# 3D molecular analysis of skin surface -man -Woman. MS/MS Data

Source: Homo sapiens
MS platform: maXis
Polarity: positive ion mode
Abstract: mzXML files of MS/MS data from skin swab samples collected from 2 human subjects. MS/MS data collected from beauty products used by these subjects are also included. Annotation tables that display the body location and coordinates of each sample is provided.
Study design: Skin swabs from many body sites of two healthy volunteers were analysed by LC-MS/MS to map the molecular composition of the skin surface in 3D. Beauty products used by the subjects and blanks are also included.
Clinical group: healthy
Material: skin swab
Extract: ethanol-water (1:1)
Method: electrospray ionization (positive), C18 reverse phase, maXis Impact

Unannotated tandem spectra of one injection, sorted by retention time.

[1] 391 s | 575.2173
BEGIN PEAKS
573.413(9350)
523.147(8385)
495.395(9512)
481.329(7578)
370.922(9999)
326.861(7096)
319.769(9350)
283.199(8710)
251.099(7740)
239.092(8547)
END PEAKS

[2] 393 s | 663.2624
BEGIN PEAKS
661.450(5754)
544.382(3853)
543.386(9999)
472.346(2849)
221.136(2792)
189.123(3016)
177.130(2961)
133.087(2904)
131.072(2849)
107.008(3352)
END PEAKS

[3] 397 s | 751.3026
BEGIN PEAKS
749.510(3887)
714.547(4443)
632.444(3807)
631.435(9999)
536.263(4125)
430.910(3966)
393.243(3730)
337.041(3807)
269.129(4284)
254.144(4046)
END PEAKS

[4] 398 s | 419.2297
BEGIN PEAKS
419.225(3952)
417.380(9999)
417.227(3796)
416.374(8602)
372.902(4261)
283.289(3565)
275.080(3565)
264.128(3565)
184.942(3719)
125.102(3642)
END PEAKS

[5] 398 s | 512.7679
BEGIN PEAKS
502.339(9332)
494.342(8336)
489.787(8501)
479.819(8666)
477.301(7669)
446.783(7504)
421.220(7504)
363.968(8171)
316.727(8837)
289.167(9999)
END PEAKS

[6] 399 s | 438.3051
BEGIN PEAKS
431.265(7334)
366.840(7334)
357.189(8499)
351.193(6830)
319.332(8168)
315.185(7166)
309.274(9668)
132.106(7832)
96.099(7832)
82.050(9999)
END PEAKS

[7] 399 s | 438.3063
BEGIN PEAKS
436.272(5055)
436.031(6212)
329.695(6844)
240.189(5055)
233.009(6212)
210.114(5156)
200.205(5474)
132.106(9999)
125.095(5156)
114.100(5788)
END PEAKS

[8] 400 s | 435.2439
BEGIN PEAKS
424.299(5624)
392.064(6039)
375.238(5000)
351.702(5624)
351.204(9999)
341.215(5000)
314.249(5000)
300.108(5102)
195.177(4687)
132.109(6562)
END PEAKS

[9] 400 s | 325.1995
BEGIN PEAKS
323.187(5438)
310.311(4176)
304.144(4078)
285.282(9999)
233.027(4176)
225.068(4176)
186.219(4370)
179.175(3399)
176.033(4176)
137.141(4855)
END PEAKS

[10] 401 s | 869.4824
BEGIN PEAKS
845.737(9999)
805.752(7190)
549.318(8416)
399.220(7894)
355.049(9818)
315.220(8768)
311.960(7894)
261.149(8065)
220.065(8065)
147.120(7190)
END PEAKS

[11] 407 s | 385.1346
BEGIN PEAKS
377.218(5393)
361.227(5787)
360.222(6579)
343.203(5659)
342.209(8420)
297.287(9999)
263.078(5920)
184.831(6973)
108.062(5787)
99.061(5659)
END PEAKS

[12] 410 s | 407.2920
BEGIN PEAKS
389.239(2251)
363.186(2198)
339.258(2566)
257.243(2566)
239.166(2671)
227.039(2303)
213.223(2303)
195.127(2198)
133.089(9999)
100.120(2617)
END PEAKS

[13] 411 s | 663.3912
BEGIN PEAKS
642.056(8096)
626.530(8096)
616.371(7144)
601.697(9047)
601.526(9999)
447.288(8256)
425.342(7144)
325.269(7620)
225.124(7459)
217.205(6823)
END PEAKS

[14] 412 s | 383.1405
BEGIN PEAKS
359.230(6664)
342.226(6980)
341.251(6822)
341.212(8569)
324.254(6664)
216.165(9999)
199.037(7138)
195.135(6507)
143.007(6507)
142.938(6980)
END PEAKS

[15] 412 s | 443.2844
BEGIN PEAKS
441.252(5152)
418.288(4847)
408.308(4950)
390.249(4950)
385.187(5452)
351.282(5152)
337.223(4950)
327.170(4543)
309.279(9999)
128.021(4847)
END PEAKS

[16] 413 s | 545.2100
BEGIN PEAKS
543.331(9999)
500.217(7961)
489.500(9818)
479.213(8518)
464.177(8704)
455.324(8332)
401.138(8885)
333.143(9446)
185.890(8704)
91.060(9818)
END PEAKS

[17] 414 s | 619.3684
BEGIN PEAKS
611.346(9227)
608.845(9999)
602.840(9227)
570.097(9804)
565.952(9617)
445.870(8651)
421.346(8651)
280.963(8846)
219.979(9999)
191.144(9040)
END PEAKS

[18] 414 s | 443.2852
BEGIN PEAKS
441.315(9999)
386.175(8677)
385.175(6979)
373.159(7169)
362.155(6789)
331.188(6789)
315.184(7169)
311.303(8297)
309.277(6413)
265.164(7545)
END PEAKS

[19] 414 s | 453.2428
BEGIN PEAKS
451.210(9090)
391.138(8364)
385.186(7815)
372.218(9999)
351.965(7998)
331.666(9273)
324.906(7998)
269.103(9999)
239.105(7998)
161.017(7815)
END PEAKS

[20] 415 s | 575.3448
BEGIN PEAKS
519.343(9810)
510.205(8516)
480.154(8516)
465.018(8144)
435.951(8699)
389.267(7778)
386.946(9999)
383.260(9444)
301.208(7406)
233.151(7778)
END PEAKS

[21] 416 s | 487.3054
BEGIN PEAKS
485.794(7865)
485.318(7701)
485.277(9014)
466.289(8193)
443.751(7701)
379.189(7540)
373.248(9507)
336.983(8029)
279.234(9999)
195.121(7376)
END PEAKS

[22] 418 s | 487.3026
BEGIN PEAKS
470.329(9999)
469.333(7743)
462.259(7422)
417.227(7256)
407.352(7583)
337.195(8711)
317.088(9679)
241.162(7422)
228.800(7095)
169.124(7903)
END PEAKS

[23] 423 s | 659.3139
BEGIN PEAKS
656.442(9999)
641.633(8064)
591.873(7166)
531.963(8508)
500.302(9258)
427.208(6717)
283.263(8064)
281.000(6569)
177.040(6717)
110.001(6717)
END PEAKS

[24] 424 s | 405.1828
BEGIN PEAKS
403.281(1258)
392.347(1538)
383.022(1538)
347.263(1363)
326.276(2937)
325.269(9999)
322.912(1609)
281.186(2168)
228.766(1714)
135.008(1363)
END PEAKS

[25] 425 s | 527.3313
BEGIN PEAKS
525.298(9999)
525.201(7997)
459.837(8545)
428.249(8906)
402.307(7635)
211.058(7818)
148.065(8362)
125.138(7997)
119.076(7635)
117.073(8179)
END PEAKS

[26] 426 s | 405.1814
BEGIN PEAKS
403.086(2697)
402.882(1293)
388.310(1517)
381.229(2135)
378.344(1910)
373.652(1067)
340.389(1910)
326.279(2529)
325.270(9999)
END PEAKS

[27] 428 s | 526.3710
BEGIN PEAKS
524.367(7759)
510.426(8954)
509.406(8804)
359.027(6864)
312.298(6864)
283.259(9999)
273.936(6414)
213.224(7759)
194.028(6714)
133.107(6564)
END PEAKS

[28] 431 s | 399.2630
BEGIN PEAKS
357.299(6086)
341.730(6521)
312.295(5795)
311.296(9999)
296.301(6230)
219.803(7534)
212.968(8408)
189.120(5943)
125.087(7243)
111.911(6665)
END PEAKS

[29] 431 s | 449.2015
BEGIN PEAKS
449.201(1166)
447.263(1662)
431.245(1067)
419.234(1216)
381.304(1092)
380.112(1141)
371.302(2035)
370.303(2431)
369.298(9999)
261.168(1141)
END PEAKS

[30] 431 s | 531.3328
BEGIN PEAKS
529.818(5843)
529.374(5974)
472.237(7788)
471.232(9999)
466.815(5193)
439.328(5065)
419.238(5452)
383.257(7138)
279.974(5193)
277.094(6492)
END PEAKS
